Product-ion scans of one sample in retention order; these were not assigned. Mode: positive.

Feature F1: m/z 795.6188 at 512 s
strong (>30%): 453.334 516.367
medium (5-30%): 280.263 393.312 435.326 437.334 463.322 481.336 499.341
weak (<5%): 375.304

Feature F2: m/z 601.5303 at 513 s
strong (>30%): 305.245 322.274
medium (5-30%): 304.283
weak (<5%): 179.145 263.242

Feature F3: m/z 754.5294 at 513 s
strong (>30%): 302.247
medium (5-30%): 109.102 280.261 457.380 475.280 475.302
weak (<5%): 439.366

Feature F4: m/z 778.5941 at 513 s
strong (>30%): 263.237 280.263 393.320 453.335
medium (5-30%): 165.162 245.225 365.321 375.311 435.322 463.323 481.324 481.338 499.329 778.593

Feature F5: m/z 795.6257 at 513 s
strong (>30%): 453.337 516.368
medium (5-30%): 280.265 375.306 393.318 435.323 481.323 499.341 517.367
weak (<5%): 263.239 481.347

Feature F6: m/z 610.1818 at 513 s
strong (>30%): 280.263 355.070 377.322 610.182
medium (5-30%): 149.135 221.085 245.226 263.239 267.001 281.051 326.973 331.172 400.979 592.497

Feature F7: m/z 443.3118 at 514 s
strong (>30%): 69.070 81.074 133.100 301.183 407.301 425.306 425.341
medium (5-30%): 95.085 107.085 109.103 163.072 171.118 177.167 193.123

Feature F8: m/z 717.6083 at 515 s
strong (>30%): 663.571 681.583 699.583 699.613 700.539 701.605 717.612
medium (5-30%): 353.291 384.320 399.340 401.349 663.603 699.508 699.543

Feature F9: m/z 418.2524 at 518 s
strong (>30%): 101.059 129.053 201.109 401.215
medium (5-30%): 46.066 107.051 111.043 311.146 363.330 400.398

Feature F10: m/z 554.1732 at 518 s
strong (>30%): 223.064 266.998 281.052 355.069 371.100
medium (5-30%): 73.048 207.031 297.080 445.119
weak (<5%): 429.089 503.097

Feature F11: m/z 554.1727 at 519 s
strong (>30%): 223.063 266.998 281.050 355.068 371.099
medium (5-30%): 73.048 207.031 297.081 341.020

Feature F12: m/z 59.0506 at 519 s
strong (>30%): 43.020
medium (5-30%): 42.013
weak (<5%): 41.040

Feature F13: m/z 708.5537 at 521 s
strong (>30%): 256.263 407.294
medium (5-30%): 189.165 435.290 453.300 453.350
weak (<5%): 175.148 177.163 361.290

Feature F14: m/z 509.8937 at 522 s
strong (>30%): 256.263
medium (5-30%): 107.049 133.063 145.065 163.077 325.137 351.162

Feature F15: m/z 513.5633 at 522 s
strong (>30%): 256.263 257.266 258.269

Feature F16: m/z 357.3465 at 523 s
strong (>30%): 102.091 257.265
medium (5-30%): 60.046 102.130 256.261 289.104

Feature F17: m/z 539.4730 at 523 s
strong (>30%): 256.264 257.266 283.282 284.291
medium (5-30%): 57.073 102.091 156.143 258.268 282.278 411.353 411.847
weak (<5%): 125.100 158.009 412.351

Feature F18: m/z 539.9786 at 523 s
strong (>30%): 256.262 257.263 412.867 523.415
medium (5-30%): 85.099 89.058 133.082 170.011 177.111 258.268 283.293 284.302 285.296 412.354

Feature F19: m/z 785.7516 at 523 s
strong (>30%): 402.858 530.484 530.990
medium (5-30%): 275.235 275.736 402.895 403.349 403.364 530.342
weak (<5%): 256.263 275.251

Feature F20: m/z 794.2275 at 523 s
strong (>30%): 256.261 278.247 410.846 411.347 411.851 538.472 539.480 567.434
medium (5-30%): 331.288 538.961 538.985 585.453 777.542
weak (<5%): 283.223

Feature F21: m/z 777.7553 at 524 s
strong (>30%): 256.264 522.501 523.002
medium (5-30%): 394.871 395.373 403.867 759.565
weak (<5%): 267.250

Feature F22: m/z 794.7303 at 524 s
strong (>30%): 256.263 411.849 539.473 539.977 567.436
medium (5-30%): 257.273 394.874 403.875 412.347 421.347 522.491 522.517 538.990 539.320

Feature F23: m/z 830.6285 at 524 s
strong (>30%): 151.113 256.267 435.324 453.336 575.373
medium (5-30%): 215.179 303.231 407.339 409.307 411.341 539.469 539.971 567.424 575.328

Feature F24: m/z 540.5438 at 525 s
strong (>30%): 256.264 257.264 258.270 259.271 283.280 284.285
medium (5-30%): 248.245 267.268 282.285 285.287
weak (<5%): 83.085 249.245 267.252

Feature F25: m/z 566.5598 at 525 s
strong (>30%): 283.283 284.284 285.289
medium (5-30%): 247.242 248.246 249.247 265.255 266.254 267.258 282.280
weak (<5%): 83.086 97.101 111.117 135.118

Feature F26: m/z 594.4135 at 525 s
strong (>30%): 282.280
medium (5-30%): 69.072 81.073 111.084 247.242 248.248 265.250 295.285 594.414
weak (<5%): 93.073 97.101 133.066 212.200 284.302

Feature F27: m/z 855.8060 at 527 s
strong (>30%): 433.899 574.527 575.036
medium (5-30%): 293.263 293.768 304.257 395.389 434.398
weak (<5%): 574.467 574.998

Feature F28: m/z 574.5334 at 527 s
strong (>30%): 293.262 304.243 433.893 434.393 556.452
medium (5-30%): 265.244 293.754 538.453

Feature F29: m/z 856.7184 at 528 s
strong (>30%): 395.385 413.399 434.900 575.024 575.534
medium (5-30%): 294.259 359.367 433.896 434.396 574.530 575.439 575.452 575.564 576.037

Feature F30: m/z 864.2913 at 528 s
strong (>30%): 301.249 301.751 441.886 441.904 442.385 442.891 582.516 583.028
medium (5-30%): 433.902 434.890 575.038 575.538 576.026 583.061

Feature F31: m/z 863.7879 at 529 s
strong (>30%): 301.252 441.886 442.384 582.517 583.022
medium (5-30%): 283.280 301.757 581.375
weak (<5%): 137.133 583.036

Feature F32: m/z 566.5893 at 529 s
strong (>30%): 283.282 284.285 285.289
medium (5-30%): 248.245 249.250 266.255 267.259 282.279
weak (<5%): 83.086 97.102 265.252

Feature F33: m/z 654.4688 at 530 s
strong (>30%): 133.064 147.079 163.073 282.277 373.182
medium (5-30%): 107.049 145.062 181.085 207.105 247.235 265.254 313.146 331.148 373.203

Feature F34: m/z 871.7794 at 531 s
strong (>30%): 309.236 449.873 450.380 590.428 590.503
medium (5-30%): 308.740 309.738 336.198 352.247 449.368 572.410 589.427 590.453 591.013

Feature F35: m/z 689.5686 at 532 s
strong (>30%): 250.174 266.170 408.305
medium (5-30%): 81.021 81.071 94.027 149.135 189.164 206.148 221.174 221.182 362.299 408.334 689.566

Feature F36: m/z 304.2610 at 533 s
strong (>30%): 304.259
medium (5-30%): 91.053 212.232

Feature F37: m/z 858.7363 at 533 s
strong (>30%): 379.391 415.412
medium (5-30%): 361.384 397.403 577.465
weak (<5%): 97.101 111.115

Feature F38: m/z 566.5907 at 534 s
strong (>30%): 283.282 284.285
medium (5-30%): 247.242 248.245 249.249 266.256 267.259 282.280 285.288
weak (<5%): 83.086 97.102 265.252 268.262

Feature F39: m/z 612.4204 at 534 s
strong (>30%): 282.278
medium (5-30%): 133.068 181.087 247.239 265.252 330.275 331.277 338.203 577.411
weak (<5%): 97.103 109.105 121.101 135.118 304.257

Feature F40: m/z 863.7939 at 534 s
strong (>30%): 301.252 441.887 442.385 582.520
medium (5-30%): 301.747 583.015 723.151 723.659 809.631 828.518
weak (<5%): 441.358

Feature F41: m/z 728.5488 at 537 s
strong (>30%): 282.283 429.391 447.286 447.336 661.473 692.567 710.566 728.546
medium (5-30%): 181.087 304.270 411.336 427.382 429.328 710.615

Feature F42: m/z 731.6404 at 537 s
strong (>30%): 309.742 339.211 432.303 450.277 450.298 450.354 591.510
medium (5-30%): 121.105 177.165 282.278 282.288 309.241 338.193 678.520

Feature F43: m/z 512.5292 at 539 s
strong (>30%): 256.262 283.261
medium (5-30%): 274.273
weak (<5%): 88.077 102.092 459.421

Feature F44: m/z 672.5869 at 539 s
strong (>30%): 355.297
medium (5-30%): 117.069 145.113 147.080 149.024 265.248 282.278 337.286 356.299 373.301 391.308 391.322 391.340 619.420

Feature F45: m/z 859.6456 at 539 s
strong (>30%): 181.157 251.199 269.202 269.213 287.220 380.393 537.410 578.447 859.656
medium (5-30%): 555.409 560.416 578.417 805.651 841.621

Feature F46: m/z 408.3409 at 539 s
strong (>30%): 81.020 91.055 107.050 117.069 133.064 147.080 181.087 192.136 221.173 250.177 355.299
medium (5-30%): 94.027 105.069 136.074

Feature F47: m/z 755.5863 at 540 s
strong (>30%): 362.186 418.248 456.377 474.309
medium (5-30%): 282.276 283.285 306.126 437.356 438.374 455.376 474.276 474.353 702.499 755.592

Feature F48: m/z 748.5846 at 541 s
strong (>30%): 285.187 361.288 423.328 449.303 467.318
medium (5-30%): 177.165 189.161 231.137 364.346 407.292 421.295 421.313 645.640 713.433

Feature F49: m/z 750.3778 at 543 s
strong (>30%): 80.051 384.321 384.338 401.342 549.264 665.601 671.310 715.520 750.371
medium (5-30%): 413.211 425.335 588.532 732.546 732.611

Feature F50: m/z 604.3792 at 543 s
strong (>30%): 177.126 207.100 263.164 270.284 297.303 475.225 604.384
medium (5-30%): 163.078 219.139 292.262 296.301 569.452 586.497 587.399

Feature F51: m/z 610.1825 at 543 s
strong (>30%): 267.000 355.065
medium (5-30%): 147.064 177.122 221.082 263.237 270.289 281.038 297.263 400.981 539.440 592.485 593.450 610.190

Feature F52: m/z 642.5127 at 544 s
strong (>30%): 95.086 133.064 270.288 327.259 360.315 421.342 443.325 453.350 571.472 607.466
medium (5-30%): 145.063 151.105 163.076 181.088

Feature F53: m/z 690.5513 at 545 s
strong (>30%): 126.053 204.084
medium (5-30%): 95.088 138.054 168.064 186.073 395.182 409.293 487.475 637.421 637.460 637.583 654.578

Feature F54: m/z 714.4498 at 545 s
strong (>30%): 195.066 278.280 384.320 409.187 437.169 714.459
medium (5-30%): 133.063 145.068 217.195 235.153 333.145 353.157 455.194 661.452

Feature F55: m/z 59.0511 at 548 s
strong (>30%): 43.020
medium (5-30%): 42.013 53.002

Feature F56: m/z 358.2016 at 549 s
strong (>30%): 80.049 270.276
medium (5-30%): 67.053 72.080 81.073 95.085 109.098 149.131
weak (<5%): 46.069

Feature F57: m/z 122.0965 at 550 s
strong (>30%): 77.038 79.053 106.064 122.095
medium (5-30%): 51.024 53.041 65.039 80.049 107.072 120.080
weak (<5%): 81.069 92.047 94.064 104.051

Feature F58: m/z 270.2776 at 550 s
strong (>30%): 270.276
medium (5-30%): 43.058 46.033 57.074 71.087
weak (<5%): 41.041 85.101 93.065

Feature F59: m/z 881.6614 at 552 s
strong (>30%): 395.330 423.331
medium (5-30%): 219.136 281.227 377.316 396.327 416.277 441.335 863.642
weak (<5%): 135.114 187.150 441.412 817.657 828.606

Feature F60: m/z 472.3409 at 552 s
strong (>30%): 173.130 363.300
medium (5-30%): 131.085 145.100 175.146 177.164 187.146 219.135 239.177
weak (<5%): 121.098 189.162 307.236 409.304 409.320

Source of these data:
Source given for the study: unidentified soil organisms
Mass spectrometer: TripleTOF 5600
Method: positive mode, TripleTOF 5600
Material: soil
Study: Nitrogen deposition soil samples
Tags: untargeted soil metabolomics
